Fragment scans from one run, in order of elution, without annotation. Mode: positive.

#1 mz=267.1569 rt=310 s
{95.084, 7}; {137.061, 11}; {167.106, 8}; {208.105, 9}; {219.138, 8}; {231.174, 7}; {249.153, 15}; {249.187, 9}; {251.198, 9}; {267.156, 100}

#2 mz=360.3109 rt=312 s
{135.084, 75}; {143.102, 65}; {174.017, 77}; {189.018, 77}; {251.163, 69}; {264.132, 65}; {288.140, 76}; {303.222, 69}; {307.130, 100}; {342.293, 68}

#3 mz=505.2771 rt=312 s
{161.130, 16}; {229.145, 15}; {239.095, 15}; {279.113, 17}; {317.169, 100}; {345.214, 18}; {437.212, 16}; {487.336, 22}; {503.299, 64}; {505.271, 95}

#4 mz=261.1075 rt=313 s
{83.085, 6}; {105.068, 8}; {107.084, 7}; {135.077, 9}; {157.105, 10}; {199.117, 7}; {213.072, 8}; {225.156, 6}; {227.171, 6}; {261.107, 100}

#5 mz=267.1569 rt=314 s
{96.086, 7}; {125.057, 10}; {125.093, 9}; {139.113, 9}; {165.095, 11}; {189.089, 9}; {203.146, 12}; {223.207, 7}; {233.190, 8}; {267.155, 100}

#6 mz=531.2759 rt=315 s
{90.061, 31}; {119.084, 100}; {145.066, 29}; {165.087, 62}; {207.062, 27}; {233.118, 27}; {241.146, 26}; {285.182, 28}; {363.212, 26}; {385.274, 27}

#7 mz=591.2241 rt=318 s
{137.059, 63}; {138.062, 18}; {189.093, 26}; {203.104, 21}; {205.051, 26}; {220.101, 17}; {247.058, 100}; {327.159, 20}; {589.329, 28}; {589.391, 26}

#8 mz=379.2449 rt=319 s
{94.066, 5}; {155.103, 6}; {163.077, 8}; {235.178, 7}; {241.198, 7}; {277.178, 7}; {293.174, 8}; {336.224, 5}; {377.225, 16}; {379.244, 100}

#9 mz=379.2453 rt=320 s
{125.063, 5}; {157.109, 8}; {165.121, 6}; {192.146, 6}; {287.128, 6}; {342.246, 6}; {359.260, 6}; {362.270, 6}; {377.233, 17}; {379.248, 100}

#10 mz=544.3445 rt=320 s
{99.078, 78}; {177.137, 78}; {237.142, 83}; {261.107, 90}; {369.233, 98}; {377.231, 91}; {387.686, 96}; {498.981, 79}; {523.274, 100}; {544.352, 81}

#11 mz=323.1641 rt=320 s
{121.101, 30}; {127.075, 29}; {159.073, 26}; {161.055, 26}; {169.084, 33}; {176.084, 42}; {253.176, 31}; {307.224, 29}; {321.212, 30}; {323.160, 100}

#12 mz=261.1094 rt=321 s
{93.070, 10}; {97.101, 9}; {139.110, 11}; {159.094, 10}; {167.148, 12}; {171.096, 10}; {227.101, 15}; {243.193, 17}; {259.196, 13}; {261.112, 100}

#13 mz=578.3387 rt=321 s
{159.132, 40}; {177.048, 35}; {183.128, 37}; {229.136, 51}; {257.174, 34}; {275.124, 57}; {275.164, 39}; {398.291, 58}; {505.290, 45}; {575.348, 100}

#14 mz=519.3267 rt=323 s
{104.112, 9}; {155.102, 11}; {184.073, 20}; {363.184, 11}; {467.328, 14}; {501.311, 14}; {503.304, 9}; {503.334, 9}; {517.308, 43}; {519.328, 100}

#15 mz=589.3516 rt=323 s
{107.083, 63}; {203.136, 48}; {227.124, 78}; {237.151, 30}; {241.138, 26}; {537.304, 34}; {543.339, 31}; {571.351, 45}; {587.335, 72}; {587.390, 100}

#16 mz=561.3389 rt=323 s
{161.100, 14}; {247.134, 15}; {251.115, 16}; {289.139, 14}; {335.218, 16}; {402.234, 19}; {545.383, 16}; {559.304, 47}; {559.363, 27}; {561.344, 100}

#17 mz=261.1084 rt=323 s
{97.098, 4}; {241.194, 9}; {261.107, 100}

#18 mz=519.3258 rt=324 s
{99.984, 14}; {104.105, 28}; {159.114, 22}; {184.072, 49}; {217.116, 14}; {337.108, 24}; {401.229, 21}; {403.242, 26}; {517.321, 46}; {519.329, 100}

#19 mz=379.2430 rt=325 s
{95.084, 33}; {107.087, 29}; {109.097, 40}; {193.122, 44}; {267.206, 27}; {338.107, 43}; {343.241, 26}; {361.276, 26}; {377.346, 27}; {379.247, 100}

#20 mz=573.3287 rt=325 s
{171.098, 60}; {213.115, 87}; {227.128, 95}; {261.105, 82}; {337.099, 100}; {385.223, 64}; {386.225, 49}; {415.233, 88}; {555.312, 66}; {556.318, 74}

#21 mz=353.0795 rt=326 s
{105.029, 19}; {155.101, 13}; {173.098, 15}; {227.979, 13}; {275.163, 12}; {293.235, 12}; {335.223, 17}; {338.231, 12}; {351.218, 29}; {353.080, 100}

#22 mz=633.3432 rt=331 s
{165.089, 6}; {207.104, 10}; {207.132, 8}; {319.229, 19}; {335.210, 6}; {337.105, 100}; {338.109, 23}; {419.238, 7}; {631.347, 9}; {631.405, 10}

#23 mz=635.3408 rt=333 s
{167.103, 11}; {319.220, 23}; {337.104, 57}; {338.110, 20}; {350.205, 8}; {351.182, 9}; {407.292, 8}; {633.356, 16}; {633.401, 13}; {635.346, 100}

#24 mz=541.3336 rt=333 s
{101.069, 50}; {143.104, 64}; {227.124, 83}; {353.236, 59}; {369.221, 84}; {399.233, 81}; {521.346, 97}; {525.351, 100}; {539.310, 53}; {539.350, 58}

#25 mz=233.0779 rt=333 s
{193.080, 6}; {216.135, 7}; {233.075, 100}

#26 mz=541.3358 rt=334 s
{122.107, 73}; {233.113, 57}; {250.160, 59}; {369.232, 100}; {399.230, 72}; {400.246, 69}; {503.345, 69}; {523.332, 66}; {539.289, 81}; {539.318, 62}

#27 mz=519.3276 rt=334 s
{106.050, 9}; {184.072, 100}; {185.076, 8}; {189.121, 7}; {191.149, 7}; {193.120, 7}; {275.121, 8}; {293.100, 10}; {517.305, 34}; {519.332, 38}

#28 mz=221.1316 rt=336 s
{91.055, 16}; {119.088, 12}; {143.090, 10}; {160.869, 6}; {161.132, 7}; {175.108, 8}; {177.064, 12}; {193.099, 9}; {205.118, 11}; {221.132, 100}

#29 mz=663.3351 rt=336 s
{191.074, 5}; {224.104, 5}; {249.108, 23}; {278.123, 5}; {365.140, 6}; {437.206, 8}; {476.229, 8}; {661.365, 11}; {661.414, 6}; {663.332, 100}

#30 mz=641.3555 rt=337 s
{227.125, 100}; {228.128, 20}; {245.142, 20}; {397.220, 21}; {415.233, 45}; {453.243, 65}; {623.339, 52}; {624.351, 24}; {624.396, 25}; {639.384, 44}

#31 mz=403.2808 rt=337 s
{95.085, 9}; {107.083, 9}; {127.075, 8}; {162.138, 8}; {177.051, 8}; {383.134, 7}; {385.277, 9}; {401.260, 8}; {401.282, 8}; {403.281, 100}

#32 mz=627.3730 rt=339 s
{227.131, 64}; {333.202, 46}; {415.225, 42}; {439.265, 63}; {454.180, 42}; {591.353, 66}; {610.365, 100}; {624.341, 48}; {625.358, 90}; {627.378, 78}

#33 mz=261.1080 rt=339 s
{183.120, 9}; {200.135, 10}; {201.163, 9}; {218.150, 10}; {244.198, 7}; {259.118, 7}; {261.106, 100}

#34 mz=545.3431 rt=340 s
{159.120, 15}; {165.094, 15}; {199.147, 23}; {359.212, 15}; {426.462, 14}; {431.275, 18}; {447.283, 15}; {542.371, 24}; {543.335, 52}; {545.345, 100}

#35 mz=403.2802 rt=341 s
{111.078, 9}; {113.063, 4}; {123.078, 4}; {133.103, 4}; {161.098, 4}; {367.267, 5}; {385.271, 5}; {401.222, 7}; {401.276, 8}; {403.280, 100}

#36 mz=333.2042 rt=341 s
{127.147, 7}; {149.061, 7}; {150.057, 8}; {183.089, 9}; {189.106, 8}; {231.090, 9}; {261.188, 8}; {321.164, 8}; {331.180, 8}; {333.201, 100}

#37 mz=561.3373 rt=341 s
{163.071, 46}; {249.146, 53}; {335.182, 55}; {345.203, 47}; {361.199, 56}; {391.200, 40}; {401.230, 95}; {446.260, 48}; {558.377, 39}; {559.338, 100}

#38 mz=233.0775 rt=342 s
{119.085, 12}; {233.076, 100}

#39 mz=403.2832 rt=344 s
{87.042, 9}; {162.132, 9}; {217.143, 10}; {223.132, 10}; {250.181, 9}; {363.158, 11}; {384.303, 9}; {385.254, 9}; {401.285, 15}; {403.279, 100}

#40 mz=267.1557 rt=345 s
{99.042, 15}; {109.063, 12}; {173.088, 9}; {204.146, 16}; {206.186, 9}; {220.209, 11}; {249.142, 18}; {251.198, 16}; {251.237, 12}; {267.159, 100}

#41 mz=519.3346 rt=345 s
{95.084, 16}; {125.094, 19}; {159.117, 14}; {184.072, 41}; {234.118, 15}; {269.180, 13}; {413.302, 14}; {517.309, 100}; {517.379, 39}; {519.331, 70}

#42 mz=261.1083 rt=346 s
{133.101, 9}; {188.144, 7}; {214.201, 7}; {259.085, 11}; {261.108, 100}

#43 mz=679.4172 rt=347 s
{227.143, 5}; {317.217, 5}; {377.206, 4}; {461.276, 4}; {491.309, 7}; {492.309, 4}; {492.343, 4}; {676.404, 5}; {677.371, 19}; {679.416, 100}

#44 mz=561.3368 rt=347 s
{99.043, 18}; {171.112, 18}; {177.124, 14}; {201.163, 15}; {351.114, 14}; {416.327, 14}; {532.336, 13}; {559.334, 33}; {559.350, 27}; {561.338, 100}

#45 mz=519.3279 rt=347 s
{141.094, 24}; {162.077, 27}; {202.131, 25}; {221.119, 25}; {251.120, 26}; {261.115, 26}; {266.144, 29}; {369.200, 24}; {501.307, 28}; {517.316, 100}

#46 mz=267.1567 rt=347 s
{97.101, 7}; {109.097, 8}; {111.115, 5}; {113.059, 7}; {149.132, 7}; {179.106, 7}; {209.121, 6}; {227.197, 6}; {253.104, 7}; {267.156, 100}

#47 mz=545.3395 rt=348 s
{99.043, 10}; {181.086, 10}; {185.124, 11}; {190.120, 11}; {245.143, 11}; {283.205, 12}; {303.117, 11}; {543.296, 17}; {543.336, 13}; {545.346, 100}

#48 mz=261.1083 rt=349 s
{91.049, 100}; {123.114, 76}; {183.137, 78}; {202.147, 72}; {217.088, 61}; {233.190, 66}; {243.202, 57}

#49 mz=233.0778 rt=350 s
{112.105, 7}; {119.082, 8}; {233.076, 100}

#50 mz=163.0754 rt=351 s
{105.034, 23}; {163.077, 100}

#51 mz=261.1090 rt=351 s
{165.086, 4}; {187.113, 8}; {201.159, 8}; {227.163, 8}; {234.130, 8}; {243.207, 9}; {243.231, 6}; {261.110, 100}

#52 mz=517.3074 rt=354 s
{125.092, 21}; {150.065, 17}; {233.082, 20}; {361.197, 20}; {459.245, 35}; {514.380, 27}; {515.254, 19}; {515.305, 19}; {515.368, 100}; {517.311, 54}

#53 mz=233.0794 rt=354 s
{190.093, 100}

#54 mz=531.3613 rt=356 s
{185.086, 9}; {213.116, 8}; {249.152, 12}; {259.164, 9}; {287.144, 8}; {370.266, 10}; {415.290, 8}; {457.297, 9}; {529.353, 39}; {531.364, 100}

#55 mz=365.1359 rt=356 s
{97.067, 7}; {195.170, 9}; {204.014, 8}; {219.102, 8}; {246.741, 20}; {306.214, 7}; {347.281, 8}; {363.219, 12}; {363.254, 18}; {365.131, 100}

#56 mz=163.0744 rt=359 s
{105.033, 41}; {106.035, 4}; {145.063, 3}; {163.073, 100}

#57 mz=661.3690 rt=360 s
{213.107, 6}; {233.119, 7}; {318.196, 6}; {319.220, 8}; {327.224, 10}; {365.133, 100}; {366.135, 25}; {624.420, 7}; {643.408, 6}; {659.392, 18}

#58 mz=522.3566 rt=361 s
{93.074, 34}; {125.097, 52}; {184.073, 100}; {214.113, 37}; {281.168, 33}; {293.211, 33}; {504.343, 35}; {519.335, 75}; {520.325, 76}; {522.363, 94}

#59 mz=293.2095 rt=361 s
{105.063, 13}; {149.025, 16}; {149.099, 24}; {151.109, 18}; {177.125, 14}; {251.193, 15}; {257.195, 16}; {275.201, 23}; {277.207, 27}; {293.207, 100}

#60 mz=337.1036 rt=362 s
{131.085, 5}; {187.104, 5}; {203.174, 4}; {261.225, 5}; {291.192, 7}; {319.189, 4}; {319.231, 4}; {335.184, 4}; {335.212, 11}; {337.100, 100}

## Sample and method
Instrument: maXis
Run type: blank
Project: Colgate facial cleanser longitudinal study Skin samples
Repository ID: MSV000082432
